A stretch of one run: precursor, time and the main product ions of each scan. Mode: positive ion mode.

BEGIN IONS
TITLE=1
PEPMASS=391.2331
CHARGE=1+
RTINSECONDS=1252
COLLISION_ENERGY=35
149.092 18
229.162 16
269.268 10
301.005 37
321.057 9
343.364 13
349.878 100
359.104 16
373.210 37
381.651 9
END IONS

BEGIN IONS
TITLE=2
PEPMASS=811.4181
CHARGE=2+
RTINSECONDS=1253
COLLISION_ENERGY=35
666.613 14
680.087 80
680.934 12
722.596 21
736.313 85
737.017 100
788.082 29
1065.550 13
1164.530 26
1165.553 15
END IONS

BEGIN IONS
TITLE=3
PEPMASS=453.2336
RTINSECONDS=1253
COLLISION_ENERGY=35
307.162 48
332.295 24
393.419 36
407.166 98
411.265 33
417.092 40
421.151 64
430.223 33
435.152 100
437.178 28
END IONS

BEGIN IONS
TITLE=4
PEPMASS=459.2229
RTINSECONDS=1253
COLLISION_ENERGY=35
155.032 5
175.174 18
193.213 54
211.130 100
213.058 7
230.985 32
306.228 11
413.240 7
423.287 10
441.339 15
END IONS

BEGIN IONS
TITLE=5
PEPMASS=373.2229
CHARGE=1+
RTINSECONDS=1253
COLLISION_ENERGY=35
164.142 17
175.170 46
193.130 21
211.245 92
299.150 18
327.056 31
355.127 100
356.250 25
357.172 77
364.241 18
END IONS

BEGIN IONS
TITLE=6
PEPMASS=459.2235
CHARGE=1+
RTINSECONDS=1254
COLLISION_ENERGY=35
144.896 5
175.193 17
193.197 66
211.199 100
231.013 28
249.113 5
288.215 7
306.240 17
423.136 10
441.271 21
END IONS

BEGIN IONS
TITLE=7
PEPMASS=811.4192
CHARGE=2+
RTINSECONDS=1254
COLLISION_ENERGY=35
665.873 8
680.120 48
681.068 8
722.660 11
736.629 100
737.617 15
788.608 11
1065.437 8
1164.581 17
1165.604 11
END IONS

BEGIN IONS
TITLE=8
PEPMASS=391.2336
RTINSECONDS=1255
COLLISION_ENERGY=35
149.075 17
211.141 8
228.999 9
269.042 16
301.029 28
320.909 10
349.421 10
350.021 100
355.083 7
373.240 29
END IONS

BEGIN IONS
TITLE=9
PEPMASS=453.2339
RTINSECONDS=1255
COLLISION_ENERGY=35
187.184 55
204.987 29
332.222 28
343.766 28
407.030 66
411.020 66
417.122 30
421.070 70
423.223 30
435.095 100
END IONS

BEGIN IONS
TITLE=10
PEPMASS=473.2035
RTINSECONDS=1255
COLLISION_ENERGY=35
149.182 5
207.172 23
225.177 85
307.127 6
366.853 11
387.188 7
427.096 100
429.292 18
437.131 18
455.068 62
END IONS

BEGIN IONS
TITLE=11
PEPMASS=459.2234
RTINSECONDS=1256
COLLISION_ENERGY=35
175.220 17
193.208 74
211.101 100
231.030 37
288.191 14
306.165 52
319.113 13
413.148 10
423.138 24
441.117 43
END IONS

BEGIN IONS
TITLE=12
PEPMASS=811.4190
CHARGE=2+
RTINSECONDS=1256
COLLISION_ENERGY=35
666.025 22
679.839 42
680.504 50
722.639 20
736.398 100
737.080 83
788.152 31
793.173 14
1164.537 24
1165.517 16
END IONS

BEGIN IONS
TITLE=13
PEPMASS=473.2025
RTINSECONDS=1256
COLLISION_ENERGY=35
207.213 25
225.189 100
231.106 8
311.078 7
366.871 15
387.139 9
427.074 85
429.265 15
437.146 24
455.158 90
END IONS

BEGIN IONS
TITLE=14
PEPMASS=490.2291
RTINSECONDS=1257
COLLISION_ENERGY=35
155.017 14
189.175 10
244.033 16
328.205 7
444.024 10
445.540 7
454.099 20
455.006 7
472.103 100
473.138 16
END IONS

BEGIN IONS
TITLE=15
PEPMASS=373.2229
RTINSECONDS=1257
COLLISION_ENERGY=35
133.053 18
193.062 22
211.107 56
299.090 18
327.139 16
331.139 24
341.162 26
355.160 100
357.016 57
363.953 28
END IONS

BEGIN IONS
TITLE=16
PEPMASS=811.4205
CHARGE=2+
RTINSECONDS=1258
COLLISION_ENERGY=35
665.877 9
680.117 47
722.649 15
736.592 100
737.518 19
788.070 17
793.457 14
1065.538 8
1164.542 16
1165.533 10
END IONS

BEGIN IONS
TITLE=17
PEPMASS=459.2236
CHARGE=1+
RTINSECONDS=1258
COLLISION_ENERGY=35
193.107 88
211.126 69
231.034 21
288.233 38
306.183 77
307.151 19
405.160 18
413.262 16
423.254 43
441.149 100
END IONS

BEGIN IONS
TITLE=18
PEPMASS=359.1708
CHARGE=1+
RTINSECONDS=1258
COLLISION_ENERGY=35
167.173 3
197.107 100
341.081 8
END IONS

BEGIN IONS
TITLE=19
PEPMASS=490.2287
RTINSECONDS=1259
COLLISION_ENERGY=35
155.122 10
189.146 10
244.136 11
328.281 12
444.008 11
446.123 9
454.178 30
472.040 100
473.063 10
480.819 18
END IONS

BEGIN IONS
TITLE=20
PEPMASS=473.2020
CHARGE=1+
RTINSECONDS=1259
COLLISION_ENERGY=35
207.184 30
225.148 100
311.137 12
333.056 10
366.670 7
387.169 8
427.227 46
429.079 15
437.025 36
455.237 95
END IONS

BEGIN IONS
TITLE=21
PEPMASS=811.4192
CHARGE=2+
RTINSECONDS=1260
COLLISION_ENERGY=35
666.045 12
679.867 24
680.540 27
722.700 13
736.619 100
737.520 12
788.078 16
1065.395 8
1164.542 14
1165.575 9
END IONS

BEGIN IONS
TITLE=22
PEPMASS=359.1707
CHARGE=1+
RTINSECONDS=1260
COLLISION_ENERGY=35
197.067 100
341.085 6
END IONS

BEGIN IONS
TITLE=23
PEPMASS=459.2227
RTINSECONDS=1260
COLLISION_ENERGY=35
193.184 70
211.148 57
288.271 39
306.110 61
307.207 17
405.126 18
413.110 31
423.216 38
440.315 15
441.167 100
END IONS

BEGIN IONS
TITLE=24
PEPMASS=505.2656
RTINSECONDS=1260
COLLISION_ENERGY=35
211.039 15
325.273 16
343.189 37
419.112 20
445.294 17
459.001 14
461.047 44
473.109 38
487.182 100
488.998 18
END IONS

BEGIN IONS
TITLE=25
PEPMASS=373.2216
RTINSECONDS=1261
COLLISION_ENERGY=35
175.144 32
193.105 16
211.196 48
283.042 14
301.099 13
312.988 21
326.940 27
341.304 26
355.106 100
356.997 38
END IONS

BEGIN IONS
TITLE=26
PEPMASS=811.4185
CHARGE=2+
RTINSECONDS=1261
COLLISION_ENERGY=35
680.074 75
680.991 16
722.663 19
736.331 83
737.044 100
788.101 29
1065.480 12
1164.585 25
1165.551 14
1221.609 11
END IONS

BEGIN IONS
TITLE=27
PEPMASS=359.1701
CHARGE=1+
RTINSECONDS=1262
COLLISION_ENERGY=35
197.113 100
340.994 11
END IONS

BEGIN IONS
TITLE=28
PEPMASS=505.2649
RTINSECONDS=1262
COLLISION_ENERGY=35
343.320 15
423.078 15
423.904 22
445.036 29
459.211 30
461.049 36
473.020 31
477.026 17
487.311 100
489.296 15
END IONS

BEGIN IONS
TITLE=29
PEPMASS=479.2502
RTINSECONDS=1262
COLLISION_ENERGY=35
177.201 33
213.097 35
317.142 11
388.982 11
425.087 17
437.885 20
442.346 15
443.158 31
460.406 32
461.145 100
END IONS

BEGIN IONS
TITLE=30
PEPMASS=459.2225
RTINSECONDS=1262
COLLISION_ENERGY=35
193.197 54
288.275 31
301.186 19
306.252 42
399.075 26
413.030 46
415.281 53
423.173 49
441.194 100
443.015 28
END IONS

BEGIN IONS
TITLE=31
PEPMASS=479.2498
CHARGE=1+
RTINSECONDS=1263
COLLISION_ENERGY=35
177.175 30
195.138 31
213.017 45
248.864 13
317.242 12
425.163 13
442.364 23
443.101 40
460.370 50
461.014 100
END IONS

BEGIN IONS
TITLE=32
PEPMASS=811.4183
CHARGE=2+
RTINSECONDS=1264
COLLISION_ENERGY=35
666.040 13
680.088 48
681.033 7
722.669 13
736.580 100
737.522 14
788.077 16
793.106 8
1164.506 15
1165.571 10
END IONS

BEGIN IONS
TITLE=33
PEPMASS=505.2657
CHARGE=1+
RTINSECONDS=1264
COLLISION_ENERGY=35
283.043 35
343.189 45
445.058 58
458.936 23
461.295 26
469.206 21
487.182 100
488.684 21
493.240 25
495.895 19
END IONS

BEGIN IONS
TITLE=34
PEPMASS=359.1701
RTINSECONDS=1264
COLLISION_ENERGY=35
197.178 62
269.083 5
299.324 5
314.806 4
317.323 6
327.113 9
330.731 4
339.232 7
341.147 100
343.124 26
END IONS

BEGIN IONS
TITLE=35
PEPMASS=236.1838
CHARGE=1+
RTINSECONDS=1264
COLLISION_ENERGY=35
86.108 100
87.099 55
166.183 23
END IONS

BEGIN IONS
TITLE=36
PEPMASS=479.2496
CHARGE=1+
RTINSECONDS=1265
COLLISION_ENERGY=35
195.084 22
213.040 40
230.966 4
248.944 14
407.053 7
425.224 11
441.990 3
442.926 43
460.342 19
461.002 100
END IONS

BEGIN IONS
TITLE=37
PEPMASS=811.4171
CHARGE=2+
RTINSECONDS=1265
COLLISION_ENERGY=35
666.078 11
680.105 48
681.057 8
722.579 13
736.582 100
737.533 21
788.153 21
1065.525 8
1164.529 16
1165.619 9
END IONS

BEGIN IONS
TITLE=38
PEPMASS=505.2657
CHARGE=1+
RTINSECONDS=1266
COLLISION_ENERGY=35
283.129 53
343.105 16
385.060 17
401.328 12
445.094 75
469.138 15
473.176 29
487.091 100
489.090 19
495.770 31
END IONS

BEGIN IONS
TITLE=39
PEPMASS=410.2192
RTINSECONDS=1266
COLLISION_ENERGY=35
126.120 3
144.078 29
186.989 6
270.114 43
288.165 100
341.911 4
END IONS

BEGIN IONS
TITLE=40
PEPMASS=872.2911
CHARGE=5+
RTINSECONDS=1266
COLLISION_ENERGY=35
576.977 10
801.940 12
830.406 3
1068.963 100
1070.309 4
1106.678 5
END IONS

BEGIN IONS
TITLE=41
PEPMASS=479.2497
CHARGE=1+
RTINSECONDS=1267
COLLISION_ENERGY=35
177.216 24
195.189 16
213.145 22
248.919 7
407.085 9
425.286 6
442.461 16
443.144 15
460.929 100
END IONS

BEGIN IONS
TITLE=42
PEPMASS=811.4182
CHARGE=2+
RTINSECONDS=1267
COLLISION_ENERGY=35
666.121 10
679.777 23
680.501 27
736.599 100
737.541 20
788.148 20
793.237 6
801.779 7
1164.560 17
1165.513 8
END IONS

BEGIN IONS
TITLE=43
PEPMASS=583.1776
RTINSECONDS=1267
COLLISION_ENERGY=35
547.117 3
565.088 100
END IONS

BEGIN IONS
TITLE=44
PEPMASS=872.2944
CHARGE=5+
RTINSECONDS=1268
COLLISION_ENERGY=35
511.401 5
520.259 9
576.740 14
577.373 6
801.934 22
965.957 8
1068.792 100
1069.420 72
1106.444 8
1152.603 6
END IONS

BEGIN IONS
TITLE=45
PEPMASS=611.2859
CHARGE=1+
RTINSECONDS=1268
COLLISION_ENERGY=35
195.060 13
366.282 11
397.270 50
398.217 100
399.317 14
437.163 14
448.190 45
449.217 97
450.240 19
578.309 34
END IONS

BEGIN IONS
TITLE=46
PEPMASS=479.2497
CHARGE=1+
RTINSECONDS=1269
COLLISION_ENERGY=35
177.220 23
194.996 24
213.016 41
230.877 9
248.966 17
425.215 12
442.427 19
443.104 29
460.428 19
461.098 100
END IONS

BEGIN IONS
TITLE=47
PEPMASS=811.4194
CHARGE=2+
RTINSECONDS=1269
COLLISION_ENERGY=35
665.870 7
680.067 46
681.010 9
736.608 100
737.471 16
788.118 18
1065.506 8
1164.544 15
1165.520 10
1221.574 8
END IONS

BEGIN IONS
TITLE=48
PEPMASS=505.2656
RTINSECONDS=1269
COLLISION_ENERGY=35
175.139 50
283.121 35
299.108 21
343.087 25
445.092 39
461.174 28
473.031 85
487.217 100
488.929 38
495.693 25
END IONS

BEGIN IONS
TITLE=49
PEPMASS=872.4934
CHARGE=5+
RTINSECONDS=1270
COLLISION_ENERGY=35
520.241 3
576.951 11
802.064 15
830.056 4
965.884 4
1069.060 100
1106.770 5
1152.538 4
END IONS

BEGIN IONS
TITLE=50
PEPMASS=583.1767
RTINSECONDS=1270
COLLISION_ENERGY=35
547.226 4
565.110 100
END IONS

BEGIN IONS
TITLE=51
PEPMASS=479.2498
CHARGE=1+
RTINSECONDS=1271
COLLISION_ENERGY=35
195.167 17
213.171 19
317.127 5
388.954 6
425.030 8
434.333 8
438.072 10
442.911 30
460.056 11
461.071 100
END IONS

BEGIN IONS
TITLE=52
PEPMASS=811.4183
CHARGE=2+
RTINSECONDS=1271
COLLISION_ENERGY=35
666.540 14
680.136 73
681.075 13
722.697 19
736.326 84
737.047 100
787.806 16
788.610 19
1164.579 26
1165.564 14
END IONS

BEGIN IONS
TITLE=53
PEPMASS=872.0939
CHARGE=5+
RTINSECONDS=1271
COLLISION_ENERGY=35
520.290 4
577.026 13
801.922 19
830.169 4
1068.510 17
1069.150 100
1106.807 5
1152.607 3
END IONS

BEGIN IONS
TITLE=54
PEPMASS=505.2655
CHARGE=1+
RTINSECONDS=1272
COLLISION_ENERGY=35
175.075 36
239.042 19
282.901 24
299.069 49
325.256 22
343.117 30
461.262 43
473.089 57
487.289 100
488.845 27
END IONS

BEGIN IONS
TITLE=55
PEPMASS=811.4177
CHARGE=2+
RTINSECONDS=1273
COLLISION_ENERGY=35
680.109 52
681.163 9
722.637 11
736.610 100
737.456 21
788.124 21
793.549 12
1065.486 10
1164.538 18
1165.555 13
END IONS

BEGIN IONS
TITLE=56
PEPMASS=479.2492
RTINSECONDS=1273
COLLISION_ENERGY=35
177.139 13
195.099 14
213.196 13
251.218 9
317.083 16
407.224 9
433.092 11
443.233 8
461.030 100
463.356 8
END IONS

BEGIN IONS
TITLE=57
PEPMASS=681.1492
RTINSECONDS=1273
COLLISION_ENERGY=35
277.124 10
385.138 17
444.345 10
445.002 71
487.055 37
516.993 14
546.262 16
546.867 62
595.042 54
636.950 100
END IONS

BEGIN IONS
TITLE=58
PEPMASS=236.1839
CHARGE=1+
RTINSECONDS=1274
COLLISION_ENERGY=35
86.109 100
87.096 54
166.073 21
END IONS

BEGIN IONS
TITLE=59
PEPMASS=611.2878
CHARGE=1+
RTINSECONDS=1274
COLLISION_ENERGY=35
195.116 13
366.219 11
397.233 42
398.287 93
399.263 16
437.215 12
448.272 40
449.271 100
450.355 16
578.285 33
END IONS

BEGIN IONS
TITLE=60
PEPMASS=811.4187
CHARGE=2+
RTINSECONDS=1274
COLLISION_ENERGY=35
680.108 43
680.895 7
722.667 14
736.624 100
737.562 13
787.862 7
788.546 11
1164.558 15
1165.583 11
1221.577 7
END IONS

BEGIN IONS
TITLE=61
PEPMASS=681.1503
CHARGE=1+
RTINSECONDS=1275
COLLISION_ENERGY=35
277.008 11
385.222 19
422.886 11
445.029 67
457.045 11
487.001 43
516.771 13
546.743 80
595.067 65
636.985 100
END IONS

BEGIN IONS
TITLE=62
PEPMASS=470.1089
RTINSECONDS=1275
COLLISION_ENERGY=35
219.127 18
250.981 20
340.968 27
348.072 100
380.155 68
452.210 5
END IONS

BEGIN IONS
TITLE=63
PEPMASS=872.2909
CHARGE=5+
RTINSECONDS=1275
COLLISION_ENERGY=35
520.418 3
576.994 11
801.870 14
830.314 5
965.750 6
1039.500 3
1068.368 7
1068.969 100
1106.429 6
1152.597 3
END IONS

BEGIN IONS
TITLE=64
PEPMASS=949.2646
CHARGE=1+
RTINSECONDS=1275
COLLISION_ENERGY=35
406.018 24
511.979 31
644.333 24
786.520 29
854.469 21
885.281 27
904.542 55
909.228 100
930.353 26
931.282 28
END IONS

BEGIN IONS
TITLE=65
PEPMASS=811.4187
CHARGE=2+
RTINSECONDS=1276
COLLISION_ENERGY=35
666.050 23
680.128 82
681.073 14
722.634 19
736.315 83
737.038 100
788.109 28
793.156 13
1164.539 27
1165.555 18
END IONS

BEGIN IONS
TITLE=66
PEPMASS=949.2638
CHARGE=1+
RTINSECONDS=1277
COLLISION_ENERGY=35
286.985 58
389.031 57
583.942 86
666.572 56
669.394 57
681.667 72
750.404 65
786.512 67
916.302 100
931.352 71
END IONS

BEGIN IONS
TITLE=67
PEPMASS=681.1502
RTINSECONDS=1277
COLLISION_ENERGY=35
385.160 17
422.969 9
444.883 73
457.002 9
487.189 29
516.934 11
546.174 10
546.880 59
595.013 52
636.955 100
END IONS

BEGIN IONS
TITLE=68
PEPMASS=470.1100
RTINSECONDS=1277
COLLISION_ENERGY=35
219.124 13
251.124 13
340.864 14
348.117 100
380.177 40
END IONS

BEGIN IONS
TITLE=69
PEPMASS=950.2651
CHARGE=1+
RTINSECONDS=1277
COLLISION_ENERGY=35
345.272 34
758.203 63
787.866 76
825.745 52
895.115 35
905.996 40
931.799 69
932.411 79
933.558 97
935.459 100
END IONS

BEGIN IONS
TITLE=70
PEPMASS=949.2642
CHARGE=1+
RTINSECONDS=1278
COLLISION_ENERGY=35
387.104 31
452.024 24
615.889 27
750.847 30
833.271 27
876.273 27
884.968 27
917.387 100
930.224 37
930.984 57
END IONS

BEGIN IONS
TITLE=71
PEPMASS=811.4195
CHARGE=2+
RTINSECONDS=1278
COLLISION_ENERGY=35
666.108 12
679.806 27
680.515 33
723.098 13
736.601 100
737.530 18
788.102 20
1065.413 8
1164.562 17
1165.524 10
END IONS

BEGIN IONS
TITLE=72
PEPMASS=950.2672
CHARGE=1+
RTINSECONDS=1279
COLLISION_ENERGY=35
786.326 69
793.716 98
898.052 70
898.882 69
903.126 60
914.280 87
919.034 72
926.191 91
931.266 76
932.218 100
END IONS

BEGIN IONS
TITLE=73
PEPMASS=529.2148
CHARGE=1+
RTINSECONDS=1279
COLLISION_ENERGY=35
512.196 100
END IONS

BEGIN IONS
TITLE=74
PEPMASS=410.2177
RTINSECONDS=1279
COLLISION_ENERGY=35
127.130 3
144.105 26
187.066 3
205.113 3
252.190 4
270.129 36
288.196 100
END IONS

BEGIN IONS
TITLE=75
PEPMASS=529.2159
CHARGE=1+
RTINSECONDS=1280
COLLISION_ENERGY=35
512.162 100
END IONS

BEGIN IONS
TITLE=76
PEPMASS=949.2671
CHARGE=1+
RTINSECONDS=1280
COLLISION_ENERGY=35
759.162 48
786.548 50
847.684 42
863.232 54
885.546 43
895.216 54
905.250 100
915.942 47
930.989 48
934.476 75
END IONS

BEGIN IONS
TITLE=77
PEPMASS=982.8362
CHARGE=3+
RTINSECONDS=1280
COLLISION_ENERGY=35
546.322 24
824.497 19
919.578 15
928.575 100
1061.978 24
1091.587 42
1344.605 17
1387.803 93
1500.674 15
1855.834 27
END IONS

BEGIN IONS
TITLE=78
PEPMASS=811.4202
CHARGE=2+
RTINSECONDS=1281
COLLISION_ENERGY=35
666.052 14
680.073 51
680.975 10
723.145 9
736.582 100
737.515 20
787.854 12
788.582 11
1164.570 16
1165.597 10
END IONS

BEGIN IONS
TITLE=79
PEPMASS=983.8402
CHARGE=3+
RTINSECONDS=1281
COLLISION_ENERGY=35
546.477 41
824.398 29
928.401 75
929.088 71
1062.213 34
1091.463 39
1387.600 31
1388.351 100
1855.835 26
1856.921 19
END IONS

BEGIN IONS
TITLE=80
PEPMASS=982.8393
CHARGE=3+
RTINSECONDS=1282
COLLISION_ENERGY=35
546.428 18
824.418 19
928.595 100
1062.141 23
1091.493 42
1344.510 15
1387.589 57
1388.298 33
1500.715 18
1855.784 35
END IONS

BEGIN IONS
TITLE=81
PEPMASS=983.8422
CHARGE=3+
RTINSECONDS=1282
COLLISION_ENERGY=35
546.446 24
724.023 15
824.489 19
928.643 100
1091.519 36
1092.562 15
1387.964 80
1388.712 26
1500.625 15
1855.803 20
END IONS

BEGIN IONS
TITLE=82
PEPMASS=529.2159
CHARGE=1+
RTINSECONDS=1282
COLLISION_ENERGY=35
512.230 100
END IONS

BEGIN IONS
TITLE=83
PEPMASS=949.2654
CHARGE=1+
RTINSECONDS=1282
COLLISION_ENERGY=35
499.407 60
503.597 61
687.490 63
805.458 62
876.696 64
905.344 100
917.271 76
924.670 68
931.387 82
932.433 81
END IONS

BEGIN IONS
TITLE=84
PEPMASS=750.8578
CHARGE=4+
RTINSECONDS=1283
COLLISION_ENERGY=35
551.234 23
664.093 15
800.570 12
828.161 16
829.164 100
829.994 14
887.325 17
950.750 32
1000.714 32
1001.575 21
END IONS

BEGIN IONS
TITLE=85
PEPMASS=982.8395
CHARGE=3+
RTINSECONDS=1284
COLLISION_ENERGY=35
546.378 20
802.078 12
824.396 26
928.411 91
1062.048 28
1091.453 42
1344.588 18
1387.796 100
1500.662 15
1855.816 26
END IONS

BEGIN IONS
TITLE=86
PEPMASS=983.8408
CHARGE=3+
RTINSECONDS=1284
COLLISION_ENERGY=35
546.376 21
824.400 25
928.420 59
929.100 84
1091.458 44
1092.545 19
1387.557 30
1388.286 100
1855.821 20
1856.877 23
END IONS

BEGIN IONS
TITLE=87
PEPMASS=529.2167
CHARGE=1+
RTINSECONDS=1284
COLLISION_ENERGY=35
512.151 100
END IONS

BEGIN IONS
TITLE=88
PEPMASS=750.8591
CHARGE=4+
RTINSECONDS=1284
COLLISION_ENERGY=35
551.231 37
614.442 27
828.206 19
828.886 100
829.615 64
887.367 29
950.293 44
951.073 39
1000.383 23
1001.215 55
END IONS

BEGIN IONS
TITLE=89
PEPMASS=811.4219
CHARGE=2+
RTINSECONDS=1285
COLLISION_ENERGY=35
665.814 14
680.141 89
681.046 14
722.673 21
736.284 85
737.066 100
787.910 21
788.570 23
1164.513 27
1165.554 15
END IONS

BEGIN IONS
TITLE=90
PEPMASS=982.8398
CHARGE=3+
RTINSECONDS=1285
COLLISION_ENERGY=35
546.323 22
824.332 20
919.524 15
928.543 100
1062.010 22
1091.484 38
1387.614 53
1388.216 31
1500.610 15
1855.784 24
END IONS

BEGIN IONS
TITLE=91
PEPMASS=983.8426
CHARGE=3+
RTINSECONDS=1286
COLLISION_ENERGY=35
546.434 18
824.405 19
928.696 100
1062.305 21
1091.467 34
1387.598 30
1388.354 77
1500.737 15
1855.846 19
1856.856 14
END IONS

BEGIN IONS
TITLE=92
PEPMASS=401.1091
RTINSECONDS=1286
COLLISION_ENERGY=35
251.062 19
340.936 16
355.167 17
365.151 20
370.065 21
372.447 19
383.021 74
385.050 100
386.108 41
391.747 23
END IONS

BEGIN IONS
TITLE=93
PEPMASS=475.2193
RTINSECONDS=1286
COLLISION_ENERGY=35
209.163 38
227.099 30
389.148 20
431.383 43
436.731 14
438.989 22
443.151 21
456.206 26
457.061 100
458.899 12
END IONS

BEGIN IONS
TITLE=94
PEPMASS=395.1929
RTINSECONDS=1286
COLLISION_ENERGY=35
226.982 32
273.188 29
291.112 100
309.260 28
349.137 29
359.280 22
367.027 20
377.196 81
379.700 55
380.888 24
END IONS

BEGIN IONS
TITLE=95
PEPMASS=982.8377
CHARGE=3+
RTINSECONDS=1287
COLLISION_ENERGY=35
546.264 12
824.374 22
919.571 14
928.521 87
1062.001 24
1091.453 39
1344.416 21
1387.814 100
1500.683 14
1855.837 24
END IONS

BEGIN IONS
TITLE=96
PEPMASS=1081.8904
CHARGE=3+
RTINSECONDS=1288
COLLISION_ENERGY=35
509.728 38
844.595 52
958.738 37
1005.558 50
1011.341 77
1014.554 35
1128.468 74
1137.293 100
1187.032 32
1479.857 86
END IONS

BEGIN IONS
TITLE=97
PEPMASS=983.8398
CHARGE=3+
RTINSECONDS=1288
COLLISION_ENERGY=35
546.357 30
824.339 25
928.468 87
929.151 85
1091.576 48
1092.537 25
1387.730 46
1388.461 100
1855.900 32
1856.873 18
END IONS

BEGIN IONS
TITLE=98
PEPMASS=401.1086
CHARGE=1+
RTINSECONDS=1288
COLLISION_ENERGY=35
312.985 22
341.266 26
355.230 14
357.151 26
368.660 14
370.182 16
373.112 17
383.097 100
385.060 97
386.049 18
END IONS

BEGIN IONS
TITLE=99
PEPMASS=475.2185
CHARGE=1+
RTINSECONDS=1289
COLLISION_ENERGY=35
148.979 8
191.102 14
209.174 70
227.082 24
431.216 19
438.518 16
439.188 33
442.926 7
456.360 25
457.106 100
END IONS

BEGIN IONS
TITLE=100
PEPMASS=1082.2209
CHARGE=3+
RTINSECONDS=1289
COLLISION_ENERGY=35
509.973 100
844.768 42
958.363 67
1005.869 45
1011.501 72
1054.123 37
1128.550 57
1137.284 58
1178.325 36
1480.563 35
END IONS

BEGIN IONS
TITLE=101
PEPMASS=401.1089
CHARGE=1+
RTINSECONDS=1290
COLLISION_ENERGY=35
312.928 16
327.055 13
341.034 19
356.926 20
365.305 14
373.356 14
383.207 100
385.041 95
386.047 18
392.320 11
END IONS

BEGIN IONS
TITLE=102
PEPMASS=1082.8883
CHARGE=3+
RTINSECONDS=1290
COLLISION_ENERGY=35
781.065 21
845.249 29
958.360 36
959.219 20
1005.755 35
1011.945 100
1137.434 34
1138.141 35
1187.516 46
1480.660 80
END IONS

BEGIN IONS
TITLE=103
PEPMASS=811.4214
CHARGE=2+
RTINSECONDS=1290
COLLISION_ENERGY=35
666.041 12
680.109 44
681.028 9
723.076 8
736.612 100
737.586 17
788.077 17
1065.547 7
1164.580 15
1165.573 8
END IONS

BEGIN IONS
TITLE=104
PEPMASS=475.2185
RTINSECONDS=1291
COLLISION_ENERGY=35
191.181 8
209.030 14
227.005 19
389.183 15
425.161 8
431.302 39
439.052 24
443.078 8
456.969 100
460.249 12
END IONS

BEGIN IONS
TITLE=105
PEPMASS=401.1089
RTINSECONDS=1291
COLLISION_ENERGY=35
243.215 9
311.333 19
321.248 8
352.772 10
357.269 21
371.091 7
378.152 11
383.073 100
385.197 39
386.304 12
END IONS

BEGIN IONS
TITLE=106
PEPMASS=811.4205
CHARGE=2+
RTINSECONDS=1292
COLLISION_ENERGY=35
666.085 11
679.770 25
680.536 27
722.658 13
736.601 100
737.544 16
788.591 10
793.239 8
1164.517 15
1165.533 9
END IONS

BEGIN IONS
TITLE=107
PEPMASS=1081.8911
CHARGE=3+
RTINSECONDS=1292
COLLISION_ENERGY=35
510.075 100
844.838 33
1005.887 51
1011.669 98
1128.885 43
1137.731 91
1178.645 32
1186.397 27
1187.428 69
1480.427 39
END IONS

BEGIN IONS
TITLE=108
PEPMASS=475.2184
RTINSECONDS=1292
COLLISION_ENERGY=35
209.185 11
227.048 14
385.243 12
431.319 37
438.753 14
443.320 12
457.037 100
457.874 18
459.001 11
465.916 13
END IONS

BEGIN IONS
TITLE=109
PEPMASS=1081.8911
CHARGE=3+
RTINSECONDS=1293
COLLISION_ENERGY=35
509.864 74
510.503 55
681.317 38
921.345 50
958.389 70
1005.303 100
1011.464 86
1014.934 53
1037.784 36
1520.956 36
END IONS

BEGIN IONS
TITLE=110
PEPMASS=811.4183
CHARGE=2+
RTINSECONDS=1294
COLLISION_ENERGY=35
666.059 12
679.869 33
680.742 31
722.659 13
736.597 100
737.477 19
788.161 21
793.175 7
1164.536 17
1165.568 12
END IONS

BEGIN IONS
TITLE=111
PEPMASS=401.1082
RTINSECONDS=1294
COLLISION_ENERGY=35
191.104 15
323.223 19
325.033 13
341.266 13
369.045 29
371.273 13
373.070 17
382.895 43
384.925 100
386.054 49
END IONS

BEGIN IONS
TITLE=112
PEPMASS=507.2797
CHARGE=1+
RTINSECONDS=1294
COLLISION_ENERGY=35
315.251 14
421.017 34
425.474 20
445.028 15
460.924 32
463.107 65
471.189 27
475.238 20
488.982 100
490.842 13
END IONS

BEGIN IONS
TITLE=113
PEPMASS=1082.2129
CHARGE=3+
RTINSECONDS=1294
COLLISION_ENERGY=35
1005.580 43
1011.613 38
1032.102 34
1046.173 49
1047.076 35
1054.747 51
1066.856 100
1178.117 33
1217.258 52
1218.453 55
END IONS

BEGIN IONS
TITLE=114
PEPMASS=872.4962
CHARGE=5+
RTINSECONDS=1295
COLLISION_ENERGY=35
576.777 11
577.558 4
801.782 13
802.422 4
1068.415 8
1069.100 100
1071.031 3
1106.370 4
1107.005 3
1152.620 3
END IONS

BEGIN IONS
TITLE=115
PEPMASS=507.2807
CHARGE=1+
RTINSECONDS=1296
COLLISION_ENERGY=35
177.051 15
378.356 17
421.153 11
448.121 12
461.094 20
463.154 87
471.118 15
475.116 29
476.507 11
489.118 100
END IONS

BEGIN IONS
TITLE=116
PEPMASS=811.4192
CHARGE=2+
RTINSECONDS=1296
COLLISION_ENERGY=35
666.162 12
679.841 22
680.587 30
722.655 12
736.606 100
737.497 22
788.139 16
793.129 8
1164.527 15
1165.579 8
END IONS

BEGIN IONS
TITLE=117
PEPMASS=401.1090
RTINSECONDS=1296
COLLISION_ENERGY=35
223.272 18
302.954 20
321.997 19
329.051 18
357.413 35
368.950 27
382.967 100
385.123 74
386.063 25
392.871 26
END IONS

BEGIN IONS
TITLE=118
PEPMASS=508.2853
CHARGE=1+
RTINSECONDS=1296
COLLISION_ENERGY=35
322.262 14
336.234 11
386.999 12
416.961 13
448.353 11
464.187 17
472.249 35
490.288 100
491.248 13
492.833 14
END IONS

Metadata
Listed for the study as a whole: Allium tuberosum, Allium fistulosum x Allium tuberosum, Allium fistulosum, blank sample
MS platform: LTQ-FT (Thermo Fisher Scientific)
This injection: cultivar: Kinumidori; organism: Allium tuberosum; tissue: leaf
Dataset: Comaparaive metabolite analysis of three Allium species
